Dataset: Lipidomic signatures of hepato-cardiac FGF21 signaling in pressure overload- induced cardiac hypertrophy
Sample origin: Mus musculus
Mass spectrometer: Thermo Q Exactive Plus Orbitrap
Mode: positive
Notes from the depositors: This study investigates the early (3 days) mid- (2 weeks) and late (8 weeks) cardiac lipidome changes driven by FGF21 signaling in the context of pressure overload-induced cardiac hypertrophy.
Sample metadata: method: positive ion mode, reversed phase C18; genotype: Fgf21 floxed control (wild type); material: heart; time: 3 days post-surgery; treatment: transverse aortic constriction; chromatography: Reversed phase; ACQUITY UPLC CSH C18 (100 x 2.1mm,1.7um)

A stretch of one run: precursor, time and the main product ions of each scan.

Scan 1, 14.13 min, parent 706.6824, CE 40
59.0612 100

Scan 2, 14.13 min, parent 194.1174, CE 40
194.1172 100
135.0439 67
58.0661 19
176.1067 12
107.0491 12
148.1116 12
152.0704 10
133.0646 7
149.0591 6
124.0758 5
162.0904 5
105.9874 4
91.9649 3
109.1412 3

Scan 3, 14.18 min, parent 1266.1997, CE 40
644.5944 100

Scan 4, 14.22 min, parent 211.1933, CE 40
88.1126 100
151.1112 4

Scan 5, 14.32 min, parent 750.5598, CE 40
88.1126 100
60.0816 3

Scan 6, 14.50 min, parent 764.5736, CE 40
102.1280 100
60.0816 9
88.1125 3

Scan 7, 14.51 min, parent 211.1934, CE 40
88.1125 100
151.1116 3
81.0704 2

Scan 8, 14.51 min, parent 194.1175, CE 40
194.1171 100
135.0440 70
58.0659 17
107.0494 16
176.1067 14
148.1119 12
134.0963 7
149.0596 7
133.0649 6
152.0705 4
124.0762 3

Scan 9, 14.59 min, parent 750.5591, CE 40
88.1126 100

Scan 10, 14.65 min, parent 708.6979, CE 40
59.0612 100

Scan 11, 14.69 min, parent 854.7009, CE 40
60.0816 100
88.1124 4

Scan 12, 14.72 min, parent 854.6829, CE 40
60.0816 100
88.1123 4
235.0966 2

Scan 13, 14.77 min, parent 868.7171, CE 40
74.0970 100

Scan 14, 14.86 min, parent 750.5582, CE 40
88.1126 100

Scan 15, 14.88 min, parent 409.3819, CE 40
88.1126 100
60.9458 53
217.8353 50
109.1015 47

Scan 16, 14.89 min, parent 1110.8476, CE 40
88.1126 100
1085.8783 8
698.5556 6
823.2992 6
386.6925 5
254.0524 5

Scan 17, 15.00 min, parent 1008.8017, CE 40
88.1123 100
330.1752 46
258.0994 40
349.9123 39
631.4057 37
230.2828 37
342.8191 36

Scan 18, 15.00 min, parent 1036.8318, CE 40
88.1126 100
310.3102 4
505.0983 3
87.8982 3
544.1459 3
822.3314 2
407.0975 2
75.8806 2
538.7856 2

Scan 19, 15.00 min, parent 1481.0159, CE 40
599.5027 100
109.1014 3
105.0702 2
107.0858 2

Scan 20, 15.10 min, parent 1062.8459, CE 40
88.1125 100

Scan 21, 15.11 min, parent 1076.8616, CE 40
102.1280 100
85.1017 19

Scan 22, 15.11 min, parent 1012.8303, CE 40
88.1125 100

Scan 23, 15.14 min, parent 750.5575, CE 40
88.1126 100

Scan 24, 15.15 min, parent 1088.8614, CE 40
88.1125 100

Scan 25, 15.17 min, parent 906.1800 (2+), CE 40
906.1726 100
340.3199 90
283.2622 85
202.1069 47
145.0492 25
341.3229 17
284.2657 13
595.4313 11
1389.9646 10
623.4974 10
453.8403 9
1390.9608 9
1106.7758 8
285.1799 8

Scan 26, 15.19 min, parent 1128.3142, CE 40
355.0684 100
91.0578 84
299.0618 79
429.0878 70
225.0424 69
149.0447 59
359.0265 48
239.0942 46
221.0845 41
167.0553 38
285.0088 37
227.0221 27
415.0342 24
344.9738 19

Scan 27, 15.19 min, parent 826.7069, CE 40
663.6275 100
81.0704 99
88.1124 90
184.0729 56
84.0812 48
71.0861 48
83.0498 47
441.3187 45
111.0446 40
69.0707 39
202.1058 37
710.1083 37
786.9061 36
399.2293 36

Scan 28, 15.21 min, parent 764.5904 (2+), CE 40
764.5899 100
340.3201 98
283.2623 93
202.1070 46
123.1169 30
145.0493 26
341.3232 21
284.2654 17
453.8416 16
1106.7777 14
1107.7821 12
454.3419 10
623.4987 10
823.6013 7

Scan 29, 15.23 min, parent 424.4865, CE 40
424.4862 100
239.1483 7
57.0705 7
228.2690 6
89.0602 5
88.1125 3
133.0859 3
55.9882 3
333.1342 3
71.0861 2
341.9341 2
56.0129 2

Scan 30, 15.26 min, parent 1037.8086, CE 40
88.1127 100
793.8693 47
74.0972 47
149.1122 36
439.7355 35
89.9665 35
472.0624 32
133.1603 31

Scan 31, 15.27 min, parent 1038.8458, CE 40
88.1126 100

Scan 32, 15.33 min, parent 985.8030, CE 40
88.1126 100
753.9242 45
351.2660 41
798.1393 41
239.0193 39
92.0579 37
130.8431 36
90.0693 31

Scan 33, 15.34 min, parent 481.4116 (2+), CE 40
481.4110 100
283.2624 65
340.3201 53
102.0916 40
123.1168 27
81.0704 26
540.4242 15
84.0813 14
95.0859 7
284.2653 6
341.3232 5
679.5592 5
353.2922 4
67.0550 4

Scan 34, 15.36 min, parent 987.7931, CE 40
88.1126 100
102.1279 76
296.8926 46
594.4755 45
74.0971 44
440.9349 39
144.1784 37
199.0853 37
228.1437 36
273.8780 34
156.1877 34
165.0517 34

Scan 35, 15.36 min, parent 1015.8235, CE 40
88.1125 100
89.1157 8
71.0862 2

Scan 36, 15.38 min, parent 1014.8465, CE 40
88.1126 100

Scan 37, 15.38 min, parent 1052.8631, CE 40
102.1281 100
85.1017 21
74.0971 4

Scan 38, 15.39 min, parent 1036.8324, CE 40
480.0016 100
908.8069 98
771.0037 94
502.7740 92
118.9833 84

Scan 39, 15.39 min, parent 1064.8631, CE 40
88.1126 100

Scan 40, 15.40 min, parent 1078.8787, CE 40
102.1281 100
85.1017 19

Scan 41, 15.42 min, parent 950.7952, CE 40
88.1125 100
74.0971 10
71.0862 6
88.0762 4

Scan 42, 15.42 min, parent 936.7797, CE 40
74.0971 100
88.1125 4
81.0704 2

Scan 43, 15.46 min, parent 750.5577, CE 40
88.1125 100

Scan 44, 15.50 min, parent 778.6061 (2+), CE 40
778.6042 100
340.3200 20
283.2623 19
368.3513 19
202.1070 18
311.2935 18
123.1168 11
145.0492 9
467.8565 5
1134.8114 4
453.8419 4
1106.7761 4
116.1435 4
128.1069 3

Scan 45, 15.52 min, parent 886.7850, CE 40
74.0970 100
88.1124 81
69.0706 63
184.0725 62
81.0704 59
613.4789 51
95.0859 50
91.0547 48
421.2957 44
79.0547 42
356.1512 41
206.0421 40
160.9061 36
73.1058 35

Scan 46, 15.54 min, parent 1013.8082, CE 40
71.0697 100
88.1125 99
148.9874 93
90.9383 83

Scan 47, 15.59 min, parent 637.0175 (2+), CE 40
637.0169 100
102.0917 79
340.3203 48
368.3513 48
283.2624 48
311.2935 43
123.1168 35
202.1070 27
145.0493 16
823.5998 13
341.3236 12
851.6321 11
369.3556 11
312.2971 10

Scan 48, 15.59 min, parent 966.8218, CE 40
88.1126 100

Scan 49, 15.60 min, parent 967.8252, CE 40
88.1125 100
89.1158 9

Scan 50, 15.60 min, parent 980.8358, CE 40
102.1281 100
85.1017 19

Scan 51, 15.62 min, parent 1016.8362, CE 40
88.1126 100

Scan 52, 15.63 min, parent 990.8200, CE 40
88.1125 100

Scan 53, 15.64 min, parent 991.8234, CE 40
88.1125 100
89.1157 8

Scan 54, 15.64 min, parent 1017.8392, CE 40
88.1125 100
89.1156 8

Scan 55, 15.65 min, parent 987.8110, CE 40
91.0548 100
93.0704 91
81.0705 80
95.0858 73
88.1124 64
79.0548 54
641.5365 52
461.0060 52
860.5631 51
402.3709 49

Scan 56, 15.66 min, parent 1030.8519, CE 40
102.1280 100
85.1017 22
74.0971 3

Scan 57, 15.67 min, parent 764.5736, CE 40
102.1280 100
60.0816 9

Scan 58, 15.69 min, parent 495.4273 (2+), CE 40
495.4268 100
102.0917 43
283.2625 33
311.2935 32
340.3201 29
368.3515 28
81.0705 27
123.1169 26
84.0813 16
540.4249 8
568.4572 7
95.0859 7
284.2658 3
71.0862 3

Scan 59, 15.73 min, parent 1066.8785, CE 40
88.1126 100
600.8199 2

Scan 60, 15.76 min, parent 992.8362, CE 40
88.1125 100

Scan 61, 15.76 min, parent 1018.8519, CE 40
88.1126 100
102.1280 3

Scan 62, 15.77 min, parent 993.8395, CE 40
88.1126 100
89.1157 8

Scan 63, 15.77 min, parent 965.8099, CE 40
74.0971 100
227.7407 69
373.8824 65
849.3931 58
660.2459 56
394.9277 55
474.0220 55
181.2176 53
69.0704 53
206.1549 51
107.9479 50

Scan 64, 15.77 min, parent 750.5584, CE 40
88.1126 100

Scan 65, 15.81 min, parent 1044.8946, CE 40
88.1126 100
102.1280 2

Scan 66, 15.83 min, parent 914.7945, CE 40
81.0702 100
74.0970 91
264.2685 82
95.0858 70
262.2528 67
808.9570 64
303.7066 56
568.8994 55
235.7459 55
733.3738 53
82.0653 53
79.0549 52
488.9596 50
299.2935 48

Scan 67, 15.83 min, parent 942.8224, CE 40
88.1125 100

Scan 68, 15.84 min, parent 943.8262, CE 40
88.1125 100
89.1157 9

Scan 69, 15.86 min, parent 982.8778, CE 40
102.1280 100
85.1017 15

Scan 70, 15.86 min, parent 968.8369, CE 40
88.1126 100

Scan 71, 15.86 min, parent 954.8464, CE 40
74.0971 100

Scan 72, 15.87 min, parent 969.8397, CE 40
88.1125 100
89.1157 8

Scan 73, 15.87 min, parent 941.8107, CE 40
264.2681 100
348.9104 30
672.7627 28
491.8658 28
496.5358 24
645.6545 24
678.2536 24
211.1472 23
286.2068 23
94.9500 22

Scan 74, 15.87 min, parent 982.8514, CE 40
102.1280 100
85.1017 15

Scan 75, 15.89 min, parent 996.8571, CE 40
88.1125 100
116.1071 30
89.1157 17
90.0917 5
72.0815 2
99.0807 2

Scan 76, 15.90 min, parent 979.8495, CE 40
74.0971 100
75.1003 6

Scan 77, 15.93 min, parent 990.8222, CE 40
88.1125 100
93.0703 52
81.0704 48
95.0854 41
678.6979 40
79.0549 39
960.9443 38
91.0545 37
590.5701 37
403.3324 36
121.1011 35
575.9141 35
270.0944 34
114.1014 31

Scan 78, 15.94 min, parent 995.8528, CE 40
88.1126 100
89.1158 9

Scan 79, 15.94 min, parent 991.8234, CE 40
88.1126 100
102.1282 89
79.0548 69
410.3391 56
95.0862 53
972.2765 51
102.0917 49
81.0702 48
512.1443 47
279.1067 42

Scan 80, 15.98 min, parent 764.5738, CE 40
102.1281 100
60.0816 7
88.1125 2

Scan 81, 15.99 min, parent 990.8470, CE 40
88.1126 100
81.0704 45
102.1278 45
95.0860 41
91.0541 27
645.5806 27
839.9185 27
246.9814 25
529.2708 25

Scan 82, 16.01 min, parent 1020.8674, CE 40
88.1126 100

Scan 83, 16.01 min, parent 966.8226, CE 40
88.1126 100
74.0971 96
619.5575 77
67.0551 71
81.0704 69
712.9579 65
101.1176 65
188.9398 59

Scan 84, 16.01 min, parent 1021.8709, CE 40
88.1126 100
89.1158 8

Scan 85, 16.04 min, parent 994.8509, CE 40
88.1126 100
102.1280 2

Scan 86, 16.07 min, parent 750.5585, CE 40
88.1126 100

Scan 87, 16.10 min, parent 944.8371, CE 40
88.1125 100

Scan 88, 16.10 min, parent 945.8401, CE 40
88.1126 100
89.1157 9

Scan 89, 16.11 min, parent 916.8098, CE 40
264.2673 100
364.4466 38
166.0027 38
120.0503 34
147.8298 34

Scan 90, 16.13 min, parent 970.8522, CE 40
88.1126 100

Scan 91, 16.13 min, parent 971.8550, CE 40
88.1126 100
89.1157 9
